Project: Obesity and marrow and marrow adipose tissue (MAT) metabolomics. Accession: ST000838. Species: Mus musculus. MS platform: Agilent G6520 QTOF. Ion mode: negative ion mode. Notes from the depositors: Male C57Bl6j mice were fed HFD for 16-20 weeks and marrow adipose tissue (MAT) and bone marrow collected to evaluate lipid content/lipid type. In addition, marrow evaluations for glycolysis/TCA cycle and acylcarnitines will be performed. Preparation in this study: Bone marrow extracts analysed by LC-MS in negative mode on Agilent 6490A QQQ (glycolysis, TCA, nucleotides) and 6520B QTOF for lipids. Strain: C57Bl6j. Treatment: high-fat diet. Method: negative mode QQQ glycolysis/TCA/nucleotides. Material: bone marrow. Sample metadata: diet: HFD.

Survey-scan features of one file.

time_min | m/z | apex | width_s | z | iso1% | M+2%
6.09 | 1179.656 | 2.9e3 | 28 | - | - | -
6.09 | 1119.700 | 2.4e3 | 44 | - | - | -
6.09 | 1088.625 | 2.1e3 | 21 | - | - | -
6.09 | 361.921 | 1.4e3 | 30 | - | - | -
6.11 | 1030.664 | 3.1e3 | 36 | - | - | -
6.11 | 484.874 | 2.1e3 | 61 | - | - | -
6.11 | 1120.641 | 1.3e3 | 5 | - | - | -
6.12 | 974.704 | 4.8e3 | 41 | - | - | -
6.12 | 918.742 | 3.2e3 | 47 | - | - | -
6.12 | 339.874 | 3.0e3 | 49 | - | - | -
6.12 | 970.710 | 2.0e3 | 38 | - | - | -
6.12 | 1180.641 | 1.5e3 | 15 | - | - | -
6.12 | 1193.095 | 1.3e3 | 6 | - | - | -
6.12 | 278.044 | 1.3e3 | 29 | - | - | -
6.14 | 765.755 | 4.6e3 | 41 | - | - | -
6.14 | 1032.664 | 4.0e3 | 25 | 1 | 44 | 78
6.14 | 652.835 | 1.8e3 | 47 | - | - | -
6.14 | 450.873 | 1.7e3 | 45 | - | - | -
6.14 | 1154.574 | 1.5e3 | 29 | - | - | -
6.14 | 332.958 | 1.4e3 | 15 | - | - | -
6.14 | 660.749 | 1.4e3 | 43 | - | - | -
6.16 | 914.745 | 5.8e3 | 47 | - | - | -
6.16 | 916.745 | 5.8e3 | 43 | - | - | -
6.16 | 713.789 | 3.5e3 | 46 | - | - | -
6.16 | 912.749 | 3.1e3 | 48 | - | - | -
6.16 | 337.877 | 2.7e3 | 64 | - | - | -
6.16 | 655.830 | 2.6e3 | 46 | - | - | -
6.16 | 1181.654 | 2.0e3 | 35 | - | - | -
6.16 | 960.168 | 1.9e3 | 15 | - | - | -
6.16 | 1091.614 | 1.7e3 | 11 | - | - | -
6.16 | 1094.620 | 1.5e3 | 31 | - | - | -
6.16 | 920.738 | 1.3e3 | 11 | - | - | -
6.16 | 1164.083 | 1.2e3 | 6 | 1 | 109 | -
6.17 | 829.703 | 4.3e3 | 39 | - | - | -
6.17 | 542.834 | 1.7e3 | 49 | - | - | -
6.17 | 1151.580 | 1.7e3 | 15 | - | - | -
6.17 | 217.118 | 1.7e3 | 22 | - | - | -
6.17 | 773.744 | 1.6e3 | 33 | - | - | -
6.17 | 505.840 | 1.5e3 | 43 | - | - | -
6.17 | 1178.594 | 1.5e3 | 8 | - | - | -
6.19 | 178.017 | 2.2e3 | 8 | - | - | -
6.19 | 947.617 | 1.7e3 | 32 | - | - | -
6.19 | 1031.640 | 1.5e3 | 7 | - | - | -
6.21 | 771.747 | 4.2e3 | 43 | - | - | -
6.21 | 1146.581 | 3.4e3 | 35 | - | - | -
6.21 | 1092.622 | 3.3e3 | 23 | - | - | -
6.21 | 508.832 | 2.9e3 | 43 | - | - | -
6.21 | 447.881 | 2.0e3 | 55 | - | - | -
6.21 | 959.164 | 1.9e3 | 24 | 1 | 83 | 57
6.21 | 958.156 | 1.6e3 | 16 | - | - | -
6.21 | 1104.061 | 1.5e3 | 14 | - | - | -
6.22 | 1148.581 | 5.8e3 | 31 | 1 | 42 | 93
6.22 | 1152.578 | 3.2e3 | 32 | 1 | 30 | -
6.22 | 976.701 | 3.1e3 | 44 | - | - | -
6.22 | 823.712 | 3.0e3 | 41 | - | - | -
6.22 | 831.701 | 1.8e3 | 40 | - | - | -
6.22 | 250.025 | 1.5e3 | 9 | - | - | -
6.22 | 710.792 | 1.5e3 | 29 | - | - | -
6.22 | 604.787 | 1.4e3 | 45 | - | - | -
6.24 | 190.055 | 5.7e3 | 36 | - | - | -
6.24 | 915.649 | 2.3e3 | 23 | - | - | -
6.24 | 889.660 | 2.1e3 | 31 | - | - | -
6.24 | 1105.062 | 2.0e3 | 11 | 1 | 89 | 68
6.24 | 389.922 | 1.9e3 | 59 | - | - | -
6.24 | 470.106 | 1.6e3 | 53 | - | - | -
6.24 | 203.026 | 1.4e3 | 13 | - | - | -
6.26 | 885.666 | 6.3e3 | 35 | 1 | 30 | 71
6.26 | 624.750 | 4.9e3 | 36 | - | - | -
6.26 | 566.791 | 4.1e3 | 41 | - | - | -
6.26 | 1005.578 | 2.4e3 | 29 | - | - | -
6.26 | 881.672 | 2.0e3 | 36 | - | - | -
6.26 | 1133.039 | 1.6e3 | 16 | - | - | -
6.26 | 1064.537 | 1.6e3 | 28 | - | - | -
6.26 | 231.134 | 1.4e3 | 15 | - | - | -
6.26 | 365.137 | 1.4e3 | 15 | - | - | -
6.26 | 917.640 | 1.3e3 | 11 | - | - | -
6.26 | 662.744 | 1.2e3 | 39 | - | - | -
6.27 | 189.037 | 5.8e3 | 36 | - | - | -
6.27 | 883.670 | 4.8e3 | 37 | 1 | 43 | -
6.27 | 842.148 | 1.7e3 | 22 | 1 | 73 | -
6.27 | 626.748 | 1.4e3 | 35 | - | - | -
6.29 | 945.621 | 2.8e3 | 35 | - | - | -
6.29 | 941.626 | 2.5e3 | 33 | - | - | -
6.29 | 134.897 | 2.5e3 | 85 | - | - | -
6.31 | 943.623 | 3.7e3 | 34 | - | - | -
6.31 | 1065.535 | 3.5e3 | 27 | - | - | -
6.31 | 870.127 | 3.4e3 | 20 | 1 | 81 | 64
6.31 | 187.043 | 3.3e3 | 46 | - | - | -
6.31 | 999.584 | 2.5e3 | 19 | - | - | -
6.31 | 178.016 | 2.2e3 | 44 | - | - | -
6.31 | 840.150 | 1.8e3 | 26 | - | - | -
6.31 | 1058.540 | 1.7e3 | 11 | - | - | -
6.31 | 912.638 | 1.7e3 | 10 | - | - | -
6.31 | 1165.017 | 1.7e3 | 7 | - | - | -
6.31 | 563.793 | 1.4e3 | 16 | - | - | -
6.32 | 618.758 | 5.8e3 | 32 | - | - | -
6.32 | 676.717 | 4.5e3 | 32 | - | - | -
6.32 | 1003.581 | 3.9e3 | 12 | - | - | -
6.32 | 1177.465 | 2.4e3 | 4 | - | - | -
6.32 | 397.833 | 2.4e3 | 57 | - | - | -
6.32 | 1047.999 | 1.9e3 | 13 | - | - | -
6.32 | 1055.551 | 1.8e3 | 30 | - | - | -
6.32 | 186.044 | 1.4e3 | 13 | - | - | -
6.34 | 221.093 | 2.5e3 | 38 | - | - | -
6.34 | 841.149 | 2.0e3 | 21 | - | - | -
6.34 | 152.003 | 1.9e3 | 27 | - | - | -
6.34 | 1015.019 | 1.9e3 | 16 | - | - | -
6.34 | 868.129 | 1.7e3 | 16 | - | - | -
6.34 | 1044.003 | 1.6e3 | 17 | - | - | -
6.34 | 251.105 | 1.5e3 | 13 | - | - | -
6.34 | 1067.532 | 1.3e3 | 26 | - | - | -
6.36 | 1057.545 | 5.3e3 | 30 | - | - | -
6.36 | 301.879 | 4.1e3 | 48 | - | - | -
6.36 | 826.608 | 3.1e3 | 22 | - | - | -
6.36 | 1062.540 | 3.0e3 | 20 | - | - | -
6.36 | 734.674 | 2.8e3 | 33 | - | - | -
6.36 | 869.127 | 2.5e3 | 21 | - | - | -
6.36 | 910.548 | 2.5e3 | 18 | - | - | -
6.36 | 176.011 | 2.4e3 | 49 | - | - | -
6.36 | 684.705 | 2.3e3 | 37 | - | - | -
6.36 | 966.511 | 2.0e3 | 28 | - | - | -
6.36 | 1073.993 | 1.9e3 | 5 | 1 | 93 | -
6.36 | 395.836 | 1.8e3 | 54 | - | - | -
6.36 | 1002.577 | 1.6e3 | 6 | - | - | -
6.36 | 1076.078 | 1.3e3 | 11 | - | - | -
6.37 | 798.626 | 5.7e3 | 27 | - | - | -
6.37 | 216.069 | 4.9e3 | 26 | - | - | -
6.37 | 131.078 | 3.7e3 | 32 | - | - | -
6.37 | 361.835 | 3.3e3 | 42 | - | - | -
6.37 | 1121.499 | 2.6e3 | 18 | - | - | -
6.37 | 1075.975 | 2.4e3 | 14 | - | - | -
6.37 | 302.043 | 2.4e3 | 46 | - | - | -
6.37 | 513.750 | 2.2e3 | 45 | - | - | -
6.37 | 828.603 | 1.8e3 | 17 | - | - | -
6.37 | 823.603 | 1.7e3 | 12 | - | - | -
6.37 | 873.128 | 1.7e3 | 18 | - | - | -
6.37 | 453.792 | 1.6e3 | 14 | - | - | -
6.37 | 215.071 | 1.5e3 | 11 | - | - | -
6.37 | 948.534 | 1.2e3 | 11 | - | - | -
6.39 | 740.666 | 5.6e3 | 32 | - | - | -
6.39 | 794.632 | 5.1e3 | 28 | 1 | 40 | -
6.39 | 854.584 | 4.5e3 | 27 | - | - | -
6.39 | 174.089 | 3.8e3 | 91 | - | - | -
6.39 | 852.586 | 3.2e3 | 27 | - | - | -
6.39 | 916.539 | 2.9e3 | 28 | - | - | -
6.39 | 742.663 | 2.7e3 | 30 | - | - | -
6.39 | 1090.513 | 2.1e3 | 5 | - | - | -
6.39 | 1044.994 | 2.0e3 | 10 | 1 | 101 | -
6.39 | 445.882 | 1.7e3 | 5 | - | - | -
6.39 | 987.034 | 1.7e3 | 7 | - | - | -
6.39 | 1102.954 | 1.6e3 | 11 | - | - | -
6.41 | 824.608 | 2.6e3 | 14 | - | - | -
6.41 | 858.581 | 2.5e3 | 26 | - | - | -
6.41 | 753.109 | 2.5e3 | 22 | - | - | -
6.41 | 1016.017 | 2.4e3 | 17 | 1 | 101 | 85
6.41 | 1074.971 | 2.2e3 | 6 | - | - | -
6.41 | 1178.445 | 2.0e3 | 7 | - | - | -
6.41 | 792.634 | 1.8e3 | 26 | - | - | -
6.41 | 457.788 | 1.6e3 | 40 | - | - | -
6.41 | 1072.979 | 1.5e3 | 6 | - | - | -
6.41 | 779.088 | 1.4e3 | 13 | - | - | -
6.41 | 755.107 | 1.3e3 | 15 | - | - | -
6.42 | 976.496 | 5.8e3 | 24 | - | - | -
6.42 | 825.600 | 3.5e3 | 11 | - | - | -
6.42 | 800.623 | 3.2e3 | 27 | - | - | -
6.42 | 301.046 | 3.2e3 | 43 | - | - | -
6.42 | 780.090 | 2.7e3 | 22 | - | - | -
6.42 | 1000.480 | 2.7e3 | 13 | - | - | -
6.42 | 455.792 | 2.5e3 | 52 | - | - | -
6.42 | 797.629 | 2.5e3 | 22 | - | - | -
6.42 | 537.709 | 2.2e3 | 29 | - | - | -
6.42 | 1103.945 | 1.9e3 | 4 | - | - | -
6.42 | 1034.456 | 1.9e3 | 21 | - | - | -
6.42 | 515.746 | 1.7e3 | 38 | - | - | -
6.42 | 146.066 | 1.7e3 | 12 | - | - | -
6.42 | 571.709 | 1.5e3 | 33 | - | - | -
6.42 | 479.749 | 1.4e3 | 14 | - | - | -
6.42 | 631.665 | 1.2e3 | 10 | - | - | -
6.44 | 471.761 | 5.9e3 | 32 | - | - | -
6.44 | 419.794 | 3.5e3 | 36 | - | - | -
6.44 | 978.494 | 2.7e3 | 22 | - | - | -
6.44 | 1150.375 | 2.4e3 | 14 | - | - | -
6.44 | 975.500 | 2.0e3 | 18 | - | - | -
6.44 | 1121.485 | 1.9e3 | 6 | - | - | -
6.44 | 751.113 | 1.9e3 | 17 | - | - | -
6.44 | 918.540 | 1.6e3 | 15 | - | - | -
6.44 | 350.109 | 1.6e3 | 15 | - | - | -
6.44 | 950.527 | 1.5e3 | 26 | - | - | -
6.44 | 942.523 | 1.5e3 | 10 | - | - | -
6.44 | 1189.882 | 1.5e3 | 5 | - | - | -
6.46 | 914.544 | 4.5e3 | 24 | - | - | -
6.46 | 587.680 | 4.4e3 | 29 | - | - | -
6.46 | 1030.464 | 4.2e3 | 11 | - | - | -
6.46 | 856.582 | 4.0e3 | 29 | - | - | -
6.46 | 595.667 | 3.5e3 | 32 | - | - | -
6.46 | 783.086 | 3.3e3 | 18 | 1 | 72 | 39
6.46 | 1146.382 | 3.2e3 | 12 | - | - | -
6.46 | 754.107 | 2.1e3 | 18 | - | - | -
6.46 | 799.628 | 1.5e3 | 19 | - | - | -
6.46 | 573.707 | 1.4e3 | 28 | - | - | -
6.46 | 689.626 | 1.4e3 | 25 | - | - | -
6.46 | 944.524 | 1.3e3 | 13 | - | - | -
6.46 | 115.023 | 1.3e3 | 8 | - | - | -
6.46 | 1026.462 | 1.3e3 | 11 | - | - | -
6.47 | 912.536 | 4.3e3 | 11 | - | - | -
6.47 | 1032.461 | 3.4e3 | 15 | - | - | -
6.47 | 958.959 | 2.4e3 | 11 | 1 | 60 | -
6.47 | 926.983 | 2.4e3 | 12 | - | - | -
6.47 | 309.085 | 1.8e3 | 16 | - | - | -
6.47 | 198.957 | 1.5e3 | 22 | - | - | -
6.47 | 952.530 | 1.5e3 | 28 | - | - | -
6.47 | 1087.412 | 1.3e3 | 8 | - | - | -
6.47 | 1193.876 | 1.3e3 | 6 | - | - | -
6.49 | 477.753 | 4.6e3 | 30 | - | - | -
6.49 | 738.561 | 3.5e3 | 21 | - | - | -
6.49 | 955.968 | 2.8e3 | 11 | - | - | -
6.49 | 1028.451 | 2.7e3 | 10 | - | - | -
6.49 | 928.980 | 2.7e3 | 17 | 1 | 80 | 49
6.49 | 985.942 | 2.6e3 | 17 | 1 | 98 | -
6.49 | 735.571 | 2.4e3 | 23 | - | - | -
6.49 | 925.980 | 2.3e3 | 17 | - | - | -
6.49 | 1045.898 | 2.1e3 | 13 | - | - | -
6.49 | 898.993 | 1.8e3 | 12 | 1 | 79 | -
6.49 | 261.057 | 1.7e3 | 48 | - | - | -
6.49 | 129.037 | 1.4e3 | 9 | - | - | -
6.49 | 146.069 | 1.4e3 | 8 | - | - | -
6.49 | 948.527 | 1.3e3 | 17 | - | - | -
6.51 | 529.720 | 4.7e3 | 32 | - | - | -
6.51 | 202.054 | 3.7e3 | 27 | - | - | -
6.51 | 781.088 | 3.5e3 | 20 | - | - | -
6.51 | 782.087 | 3.4e3 | 21 | - | - | -
6.51 | 525.304 | 2.5e3 | 32 | - | - | -
6.51 | 1031.455 | 2.5e3 | 12 | - | - | -
6.51 | 829.500 | 2.2e3 | 28 | - | - | -
6.51 | 119.049 | 1.9e3 | 26 | - | - | -
6.51 | 1043.901 | 1.8e3 | 6 | - | - | -
6.51 | 655.623 | 1.7e3 | 28 | - | - | -
6.51 | 898.002 | 1.6e3 | 14 | - | - | -
6.51 | 896.998 | 1.5e3 | 6 | - | - | -
6.51 | 198.893 | 1.4e3 | 20 | - | - | -
6.52 | 535.711 | 5.9e3 | 32 | - | - | -
6.52 | 708.589 | 2.9e3 | 22 | - | - | -
6.52 | 752.110 | 2.3e3 | 23 | - | - | -
6.52 | 954.961 | 2.3e3 | 15 | - | - | -
6.52 | 771.540 | 2.1e3 | 26 | - | - | -
6.52 | 155.060 | 2.0e3 | 19 | - | - | -
6.52 | 1074.870 | 1.9e3 | 8 | - | - | -
6.52 | 258.849 | 1.8e3 | 43 | - | - | -
6.52 | 1042.896 | 1.6e3 | 7 | - | - | -
6.52 | 710.587 | 1.6e3 | 17 | - | - | -
6.52 | 689.619 | 1.3e3 | 9 | - | - | -
6.54 | 705.593 | 5.7e3 | 27 | - | - | -
6.54 | 653.625 | 4.4e3 | 33 | - | - | -
6.54 | 737.570 | 3.8e3 | 22 | - | - | -
6.54 | 912.439 | 3.5e3 | 15 | - | - | -
6.54 | 987.939 | 2.1e3 | 17 | - | - | -
6.54 | 857.490 | 1.9e3 | 26 | - | - | -
6.54 | 1101.861 | 1.9e3 | 11 | - | - | -
6.54 | 203.026 | 1.7e3 | 8 | - | - | -
6.54 | 924.982 | 1.5e3 | 13 | - | - | -
6.54 | 988.927 | 1.4e3 | 7 | - | - | -
6.54 | 1129.838 | 1.3e3 | 4 | - | - | -
6.56 | 825.504 | 5.8e3 | 33 | 1 | 33 | 82
6.56 | 645.638 | 3.5e3 | 27 | - | - | -
6.56 | 854.480 | 2.7e3 | 10 | - | - | -
6.56 | 1133.845 | 1.9e3 | 4 | - | - | -
6.56 | 766.541 | 1.8e3 | 18 | - | - | -
6.56 | 1063.332 | 1.8e3 | 18 | - | - | -
6.56 | 1163.818 | 1.8e3 | 5 | - | - | -
6.56 | 1046.891 | 1.6e3 | 9 | - | - | -
6.56 | 868.021 | 1.5e3 | 9 | - | - | -
6.57 | 941.422 | 4.6e3 | 16 | 1 | 66 | 87
6.57 | 736.567 | 4.5e3 | 11 | - | - | -
6.57 | 248.838 | 4.0e3 | 44 | - | - | -
6.57 | 763.550 | 3.5e3 | 32 | - | - | -
6.57 | 739.564 | 2.6e3 | 12 | 1 | 62 | -
6.57 | 1044.892 | 2.4e3 | 11 | - | - | -
6.57 | 853.480 | 2.3e3 | 10 | - | - | -
6.57 | 915.443 | 1.9e3 | 23 | - | - | -
6.57 | 891.453 | 1.8e3 | 30 | - | - | -
6.57 | 703.599 | 1.7e3 | 32 | - | - | -
6.57 | 870.017 | 1.7e3 | 7 | - | - | -
6.57 | 1105.854 | 1.4e3 | 7 | - | - | -
6.59 | 823.508 | 5.0e3 | 25 | 1 | 40 | -
6.59 | 711.585 | 4.5e3 | 28 | - | - | -
6.59 | 889.456 | 4.2e3 | 30 | - | - | -
6.59 | 1175.258 | 3.8e3 | 11 | 1 | 62 | -
6.59 | 999.382 | 3.6e3 | 13 | 1 | 71 | 104
6.59 | 882.461 | 3.5e3 | 21 | - | - | -
6.59 | 74.025 | 3.3e3 | 125 | - | - | -
6.59 | 913.445 | 3.1e3 | 21 | - | - | -
6.59 | 945.418 | 2.7e3 | 18 | - | - | -
6.59 | 861.491 | 2.4e3 | 74 | - | - | -
6.59 | 997.385 | 2.3e3 | 12 | 1 | 72 | -
6.59 | 877.478 | 2.2e3 | 32 | - | - | -
6.59 | 706.591 | 2.0e3 | 23 | - | - | -
6.59 | 426.710 | 1.9e3 | 47 | - | - | -
6.59 | 856.477 | 1.8e3 | 9 | - | - | -
6.59 | 713.583 | 1.7e3 | 25 | - | - | -
6.59 | 869.018 | 1.6e3 | 15 | - | - | -
6.59 | 314.810 | 1.5e3 | 12 | - | - | -
6.59 | 292.847 | 1.3e3 | 5 | - | - | -
6.61 | 863.490 | 2.5e3 | 76 | - | - | -
6.61 | 855.486 | 2.3e3 | 18 | - | - | -
6.61 | 940.425 | 2.2e3 | 21 | - | - | -
6.61 | 1086.329 | 2.1e3 | 6 | - | - | -
6.61 | 1016.819 | 2.0e3 | 5 | - | - | -
6.61 | 203.023 | 1.9e3 | 13 | - | - | -
6.61 | 568.270 | 1.9e3 | 53 | - | - | -
6.61 | 1031.355 | 1.9e3 | 8 | - | - | -
6.61 | 308.795 | 1.8e3 | 50 | - | - | -
6.61 | 258.923 | 1.6e3 | 34 | - | - | -
6.61 | 316.807 | 1.6e3 | 40 | - | - | -
6.61 | 134.913 | 1.5e3 | 8 | - | - | -
6.61 | 690.056 | 1.4e3 | 16 | - | - | -
6.62 | 1115.297 | 5.4e3 | 17 | - | - | -
6.62 | 1057.343 | 3.9e3 | 15 | 1 | 59 | 109
6.62 | 1121.289 | 3.4e3 | 28 | - | - | -
6.62 | 1113.300 | 3.2e3 | 22 | - | - | -
6.62 | 911.446 | 3.2e3 | 17 | - | - | -
6.62 | 1029.361 | 2.5e3 | 6 | - | - | -
6.62 | 1003.377 | 2.4e3 | 12 | - | - | -
6.62 | 871.921 | 1.9e3 | 22 | - | - | -
6.62 | 880.448 | 1.7e3 | 12 | - | - | -
6.62 | 822.494 | 1.3e3 | 6 | - | - | -
6.64 | 250.835 | 4.9e3 | 47 | - | - | -
6.64 | 722.030 | 4.2e3 | 25 | - | - | -
6.64 | 723.028 | 4.0e3 | 28 | - | - | -
6.64 | 721.031 | 3.7e3 | 26 | - | - | -
6.64 | 1061.337 | 3.3e3 | 18 | 1 | 38 | -
6.64 | 1177.255 | 3.1e3 | 13 | - | - | -
6.64 | 810.966 | 3.1e3 | 26 | - | - | -
6.64 | 691.054 | 3.0e3 | 25 | - | - | -
6.64 | 821.509 | 2.9e3 | 31 | - | - | -
6.64 | 780.989 | 2.6e3 | 26 | - | - | -
6.64 | 865.487 | 2.2e3 | 73 | - | - | -
6.64 | 986.842 | 2.1e3 | 23 | - | - | -
6.64 | 807.970 | 2.1e3 | 25 | - | - | -
6.64 | 859.492 | 2.1e3 | 37 | - | - | -
6.64 | 725.026 | 2.1e3 | 27 | 1 | 56 | -
6.64 | 1099.765 | 1.6e3 | 28 | - | - | -
6.64 | 867.489 | 1.4e3 | 30 | - | - | -
6.66 | 692.051 | 3.8e3 | 25 | - | - | -
6.66 | 926.886 | 3.4e3 | 23 | - | - | -
6.66 | 925.887 | 3.2e3 | 31 | - | - | -
6.66 | 866.930 | 3.2e3 | 26 | - | - | -
6.66 | 840.943 | 3.1e3 | 25 | 1 | 74 | 42
6.66 | 664.070 | 3.1e3 | 25 | - | - | -
6.66 | 1055.345 | 2.4e3 | 16 | - | - | -
6.66 | 1179.251 | 2.2e3 | 15 | - | - | -
6.66 | 662.074 | 1.8e3 | 28 | - | - | -
6.66 | 256.852 | 1.8e3 | 35 | - | - | -
6.66 | 666.066 | 1.7e3 | 28 | - | - | -
6.66 | 482.671 | 1.6e3 | 38 | - | - | -
6.66 | 146.065 | 1.5e3 | 21 | - | - | -
6.67 | 868.925 | 3.8e3 | 27 | - | - | -
6.67 | 838.946 | 3.8e3 | 29 | - | - | -
6.67 | 897.905 | 3.6e3 | 27 | - | - | -
6.67 | 955.866 | 3.3e3 | 26 | - | - | -
6.67 | 924.889 | 2.3e3 | 28 | - | - | -
6.67 | 1071.786 | 2.2e3 | 28 | - | - | -
6.67 | 1087.305 | 2.1e3 | 9 | - | - | -
6.67 | 1129.755 | 1.9e3 | 8 | - | - | -
6.67 | 923.891 | 1.8e3 | 26 | - | - | -
6.67 | 600.586 | 1.7e3 | 43 | - | - | -
6.67 | 1174.241 | 1.7e3 | 5 | - | - | -
6.67 | 540.631 | 1.5e3 | 29 | - | - | -
6.67 | 1149.260 | 1.4e3 | 6 | - | - | -
6.67 | 1171.261 | 1.2e3 | 13 | - | - | -
6.69 | 693.050 | 4.3e3 | 28 | - | - | -
6.69 | 694.049 | 4.1e3 | 28 | 1 | 71 | 48
6.69 | 896.907 | 3.3e3 | 27 | - | - | -
6.69 | 927.883 | 3.2e3 | 27 | 1 | 80 | 59
6.69 | 1014.824 | 3.0e3 | 24 | - | - | -
6.69 | 663.072 | 2.8e3 | 30 | - | - | -
6.69 | 1044.804 | 2.7e3 | 19 | 1 | 84 | 64
6.69 | 811.964 | 2.7e3 | 26 | 1 | 58 | -
6.69 | 424.712 | 2.4e3 | 43 | - | - | -
6.69 | 865.931 | 2.0e3 | 27 | - | - | -
6.69 | 987.840 | 1.9e3 | 29 | - | - | -
6.69 | 484.669 | 1.7e3 | 36 | - | - | -
6.69 | 1123.285 | 1.7e3 | 28 | - | - | -
6.69 | 1085.304 | 1.5e3 | 7 | - | - | -
6.69 | 982.849 | 1.5e3 | 38 | - | - | -
6.70 | 839.945 | 4.1e3 | 25 | - | - | -
6.70 | 837.948 | 3.4e3 | 29 | - | - | -
6.70 | 895.910 | 2.8e3 | 30 | - | - | -
6.70 | 665.069 | 2.5e3 | 30 | - | - | -
6.70 | 252.833 | 2.4e3 | 45 | - | - | -
6.70 | 781.987 | 2.4e3 | 26 | 1 | 79 | 48
6.70 | 1161.718 | 2.4e3 | 20 | 1 | 77 | 73
6.70 | 1103.760 | 2.3e3 | 17 | 1 | 79 | 59
6.70 | 836.951 | 2.2e3 | 25 | - | - | -
6.70 | 720.035 | 2.2e3 | 28 | - | - | -
6.70 | 778.991 | 1.8e3 | 28 | - | - | -
6.70 | 542.628 | 1.7e3 | 36 | - | - | -
6.70 | 952.872 | 1.3e3 | 18 | - | - | -
6.72 | 867.928 | 3.5e3 | 27 | - | - | -
6.72 | 809.968 | 3.3e3 | 27 | - | - | -
6.72 | 956.863 | 3.3e3 | 21 | 1 | 76 | 57
